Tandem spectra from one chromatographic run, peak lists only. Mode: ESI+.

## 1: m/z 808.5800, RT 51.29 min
184.0542:100 390.3075:4 391.2874:5 625.5648:7 628.6783:13 639.6148:4 646.6259:7 667.6602:11 748.6264:4 749.6066:42 790.7397:4

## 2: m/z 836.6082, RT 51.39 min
184.0600:43 651.6385:100 653.7045:3 776.6890:5 777.6501:18

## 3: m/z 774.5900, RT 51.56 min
184.0265:100 185.0211:10 385.2997:6 390.2910:16 633.6400:20 731.5521:17

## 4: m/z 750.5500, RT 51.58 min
184.0381:5 359.2496:10 361.2761:18 364.2654:100 365.2624:5 387.3231:47 390.2854:72 392.2898:32 609.5860:19 707.5568:5 732.5944:30

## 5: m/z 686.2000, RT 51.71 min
149.0446:41 167.0549:15 221.0843:40 225.0427:39 239.0947:20 285.0091:28 287.0062:15 299.0612:19 341.0169:41 342.0175:24 343.0153:45 355.0693:37 356.0693:19 357.0669:40 359.0279:91 360.0284:48 361.0253:100 431.0869:20

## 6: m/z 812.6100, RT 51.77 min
184.0242:56 184.9496:6 627.6021:100 628.6263:3 752.6153:17 753.5950:9

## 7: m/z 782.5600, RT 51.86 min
184.0055:80 389.3022:7 390.3078:16 391.2775:10 392.2935:23 393.2971:30 394.2875:16 599.5557:19 602.6306:9 620.6510:4 627.5640:11 641.6287:47 723.5440:100 764.6527:11

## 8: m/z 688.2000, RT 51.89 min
91.0575:17 149.0448:27 151.0418:16 221.0842:29 223.0804:27 225.0432:18 227.0393:19 287.0065:21 343.0146:39 345.0153:20 355.0674:15 357.0663:31 358.0657:21 359.0306:29 360.0287:33 361.0251:100 362.0258:45 363.0237:35

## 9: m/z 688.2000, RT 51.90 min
341.0246:5 342.0265:6 343.0194:15 344.0854:7 345.0136:8 355.1002:8 356.0939:7 357.0989:19 358.0811:10 359.0433:9 364.3571:5 429.1807:12 430.1076:26 431.1129:100 432.1201:57 433.1126:86 632.5123:4 671.0002:6

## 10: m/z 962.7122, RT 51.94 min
309.3588:25 561.7137:22 577.5767:37 581.5347:23 605.7319:21 620.7220:26 663.7817:31 689.8834:48 720.5613:20 810.9097:50 826.8123:44 842.6743:37 884.7584:23 917.2391:26 927.8030:21 944.7028:100 945.9022:46 954.7382:26

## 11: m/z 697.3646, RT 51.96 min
305.3124:17 323.3177:100 340.0167:21 641.6029:21 678.8293:3 680.2885:66

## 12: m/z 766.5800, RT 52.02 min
184.0479:53 361.2799:16 378.2930:9 389.3109:4 406.3093:60 406.9366:3 526.3746:6 625.5778:100 626.2357:3 707.5823:12 723.5400:3 748.6143:11

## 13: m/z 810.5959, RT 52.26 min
184.0239:100 184.9154:4 625.5579:11 627.5818:11 655.7267:6 669.6526:11 750.5069:9 751.5863:57

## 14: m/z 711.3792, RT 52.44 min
319.3241:23 337.3384:100 340.0027:20 655.5582:13 693.7955:12 694.4107:58

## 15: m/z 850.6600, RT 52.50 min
184.0193:100 185.0037:10 551.5610:7 577.5842:12 651.5920:21 709.6667:19 791.7394:3

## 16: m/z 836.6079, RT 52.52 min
184.0128:43 651.6116:100 695.6548:12 776.6618:7 777.6180:11

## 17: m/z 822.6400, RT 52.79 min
184.0118:100 526.3671:7 549.5236:3 551.5530:3 681.6086:85 682.2599:3 762.6121:6 763.6208:24

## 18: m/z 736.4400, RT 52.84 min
95.0851:3 184.0730:100 185.0768:26 186.0779:10 294.3160:6

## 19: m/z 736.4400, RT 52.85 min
184.0395:100 185.0068:26 186.0014:7 294.3235:6 322.0076:18 323.0814:5 361.3890:11 378.4248:4 379.4000:29 380.3854:87 611.6471:5 612.6762:5 677.6068:3 718.6763:9 719.4724:41

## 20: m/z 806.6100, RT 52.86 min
184.0069:21 294.2740:4 361.2527:18 385.2573:6 386.2727:9 387.2858:5 389.3378:4 392.2664:100 415.3284:57 418.3082:11 420.3232:22 421.3254:29 422.3411:13 446.3315:99 665.6274:23 747.5422:4 787.6526:4 788.6450:33

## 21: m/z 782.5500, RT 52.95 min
184.0088:15 390.3051:3 392.2911:5 393.2821:7 394.2849:3 599.5332:4 641.6087:100 642.3182:4 723.5255:20

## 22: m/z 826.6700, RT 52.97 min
184.0208:38 184.9476:4 627.5858:100 641.6351:4 646.6707:4 685.7511:15 766.7418:3 767.6635:7 783.7021:13 808.7037:19

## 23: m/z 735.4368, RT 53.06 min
184.0411:100 184.9947:10 322.0049:20 361.3881:30 379.3759:85 718.4001:36

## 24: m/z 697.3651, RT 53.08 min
305.3003:8 311.2771:3 323.3008:46 339.9998:12 585.4391:11 641.5157:100 679.4785:12 680.3749:34

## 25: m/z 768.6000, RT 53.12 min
184.0195:20 377.2960:3 392.3080:9 406.3276:4 627.5875:100 628.4175:4 709.5831:10 725.5502:4

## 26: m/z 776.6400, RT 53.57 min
184.0259:100 185.0132:25 186.0153:7 385.2746:4 392.2944:12 652.6514:21

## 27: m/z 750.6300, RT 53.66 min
124.9996:4 184.0730:100 185.0767:27 186.0775:10

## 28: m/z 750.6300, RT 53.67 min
184.0255:100 185.0070:33 186.0414:10 359.2983:5 361.2826:10 364.2643:65 365.2479:4 387.3233:31 390.2816:44 392.2948:20 609.5808:10 732.5959:21

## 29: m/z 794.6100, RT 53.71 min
184.0181:100 378.2583:4 406.2764:7 526.3513:3 614.6533:3 639.6908:3 653.6141:100 735.5925:28 776.6658:3

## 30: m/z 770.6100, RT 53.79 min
184.0158:68 184.9450:4 396.3869:8 565.6034:3 627.5906:4 628.6090:5 629.5975:83 710.6436:5 711.5673:100 727.5466:4 752.4672:3 753.4393:16

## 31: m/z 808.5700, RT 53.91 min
184.0348:69 387.3068:15 388.2966:23 389.2917:14 420.3428:47 421.3438:67 422.3463:30 446.3368:5 447.3686:8 616.7059:5 625.5944:9 628.6794:100 630.6951:10 646.6688:40 667.6537:54 749.5772:39 789.7437:11 790.7109:20

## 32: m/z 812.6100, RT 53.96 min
184.0112:69 184.9645:6 207.9365:4 605.6035:3 627.5898:100 671.6306:9 725.5905:4 752.6041:14 753.5995:15 794.6250:4

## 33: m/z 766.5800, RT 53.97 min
184.0103:49 378.2332:6 406.3141:11 526.3618:6 625.5574:100 707.5521:14 723.6329:4 748.6586:3

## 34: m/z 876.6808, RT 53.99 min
184.0049:100 577.6202:33 603.6201:13 690.7414:3 691.6818:17 693.6722:4 734.7248:6 735.6732:55 745.7307:5 794.7487:3 817.7785:3 858.6104:6 859.7409:10

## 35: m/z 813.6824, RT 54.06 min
184.0195:100 185.0042:11 629.6161:12 795.7270:7 796.7468:20

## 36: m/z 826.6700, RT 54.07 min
184.0200:100 184.9579:11 627.6010:63 685.6719:9 767.6118:7 826.6816:3

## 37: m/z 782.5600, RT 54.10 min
184.0433:28 264.2469:4 390.3099:7 392.3201:7 393.3290:5 420.3559:10 421.3677:16 422.3680:8 446.3589:5 590.7120:6 599.5775:9 602.6478:100 603.3511:4 604.6689:12 620.6643:43 641.6583:65 723.5652:46 764.6769:8

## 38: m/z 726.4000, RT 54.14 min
333.3403:10 334.3409:28 339.9894:21 340.9944:7 351.3492:39 352.3519:100 362.2571:6 363.2921:16 364.2594:46 365.2570:18 366.2565:10 585.5600:9 666.5244:13 667.6542:7 683.6230:7 707.5381:6 708.7250:27 709.4243:61

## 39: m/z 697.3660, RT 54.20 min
305.2963:14 311.3424:12 312.3495:4 323.3018:100 339.9800:24 473.2587:7 529.4062:9 573.6143:8 585.4507:4 599.5653:5 623.6227:8 641.5090:63 678.6467:5 679.6961:56 680.3859:49

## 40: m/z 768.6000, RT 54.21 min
184.0064:24 627.5712:100 628.2874:4 709.5654:10

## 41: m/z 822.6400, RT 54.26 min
184.0236:100 185.0249:5 523.4297:5 549.5052:7 551.5229:8 637.5945:9 639.6645:5 642.7274:3 681.6335:87 682.6848:3 762.7094:4 763.6145:66 764.6591:5 779.6299:34 780.7286:5 804.6492:4 805.8236:4

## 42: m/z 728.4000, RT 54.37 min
333.3429:8 334.3510:17 337.3179:12 339.3267:18 341.0677:4 342.0978:15 343.0732:7 352.3764:100 364.3951:10 365.4190:6 390.2894:64 392.2918:42 587.5899:8 668.7571:4 669.5868:16 685.6898:4 710.7452:38 711.4075:70

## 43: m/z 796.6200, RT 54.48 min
184.0191:100 185.0000:7 523.5134:3 655.6313:69 736.6161:8 737.5883:62 753.5936:10 779.5273:3

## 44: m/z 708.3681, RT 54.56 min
124.9993:5 184.0731:100 185.0767:26 186.0775:12 266.2839:5

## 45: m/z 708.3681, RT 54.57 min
184.0183:100 185.0264:37 186.0030:14 266.3039:5 339.4159:3 351.3636:6 397.3232:9 398.3770:8 565.6548:3 566.6911:4 567.6282:43 584.6531:3 652.5176:9 690.5886:14 691.5612:5

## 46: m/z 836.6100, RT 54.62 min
184.0182:23 651.5999:100 652.5983:4 695.6611:5 776.6633:48 777.6511:39 778.7387:7

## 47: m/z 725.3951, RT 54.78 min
333.3241:23 339.9851:18 351.3498:100 707.3840:4 708.3776:50

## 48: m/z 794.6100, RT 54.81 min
183.9867:100 184.8909:4 406.2707:7 613.6262:3 614.6534:3 653.5713:78 735.5595:18

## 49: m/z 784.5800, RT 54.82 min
184.0309:100 184.9673:5 392.3282:11 393.3063:13 394.2926:6 420.3643:4 421.3347:6 422.3282:4 599.6157:3 600.5587:5 601.5850:6 603.6337:4 604.6589:7 643.6557:37 724.5623:27 725.5884:32 766.7208:18

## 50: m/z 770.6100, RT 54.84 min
184.0186:88 184.9488:5 364.2210:6 378.3293:5 390.2598:6 404.3364:3 407.3328:3 432.3307:11 446.3339:4 627.5854:5 628.6084:7 629.5840:100 630.3668:4 710.6397:5 711.6010:50 727.5613:6 752.6017:8 753.5587:3

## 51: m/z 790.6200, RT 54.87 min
184.0308:100 185.0191:12 186.0429:3 605.5841:63 649.5600:8

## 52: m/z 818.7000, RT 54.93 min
184.0337:100 185.0258:24 186.0270:12 633.6515:6 759.6035:8 799.7905:5 800.7690:8

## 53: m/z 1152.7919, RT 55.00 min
648.7477:25 810.8916:4 972.9348:15 1134.8746:100 1136.0879:5

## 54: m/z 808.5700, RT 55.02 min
184.0290:57 294.3166:3 363.3027:4 388.3026:4 392.2893:100 417.3478:54 418.3403:5 420.3311:9 421.3406:10 422.3311:4 446.3677:24 625.5886:7 628.6460:30 646.6623:13 667.6528:60 749.5596:36 789.7197:4 790.7035:24

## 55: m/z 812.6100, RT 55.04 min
184.0565:48 185.0257:5 207.9648:4 605.6458:4 627.6104:100 628.5671:3 629.6236:3 650.7365:7 671.6556:5 725.5720:5 752.6207:16 753.6107:22 755.6049:5 756.5547:11

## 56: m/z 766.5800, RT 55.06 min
184.0385:44 264.2535:57 378.2394:5 406.3068:7 526.3860:4 574.6445:3 586.6356:99 588.6561:15 604.6650:31 625.5723:100 707.5606:20 723.5734:11

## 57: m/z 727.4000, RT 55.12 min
333.3586:23 334.3656:11 335.3473:18 339.9854:14 341.0482:10 341.9847:21 351.3584:100 352.3640:47 353.3591:69 364.2806:15 365.3320:11 586.6113:5 667.5708:8 668.5627:14 670.6193:6 708.5935:8 709.7830:32 710.4265:91

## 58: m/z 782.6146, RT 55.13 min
183.9959:30 363.2715:22 390.2827:3 391.3218:39 392.2845:100 393.3024:4 420.3038:89 421.2941:6 599.5427:11 602.6195:9 620.6326:3 641.6243:32 723.4970:62 764.6306:24

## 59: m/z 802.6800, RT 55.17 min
184.0128:19 603.5861:4 640.6509:100 641.3792:4 661.6529:21 759.5825:6

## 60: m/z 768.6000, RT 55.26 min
184.0126:26 627.5686:100 628.2979:4 709.5530:11

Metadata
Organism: Homo sapiens
Instrument: LTQ Orbitrap Velos
Preparation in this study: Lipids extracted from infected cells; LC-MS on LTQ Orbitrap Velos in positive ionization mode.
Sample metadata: treatment: icSARS-CoV delta ORF6 mutant infection; material: cells; time: 12 h post-infection; strain: 2B4; dose: MOI 5; method: lipidomics, positive ionization, LTQ Orbitrap Velos
Dataset: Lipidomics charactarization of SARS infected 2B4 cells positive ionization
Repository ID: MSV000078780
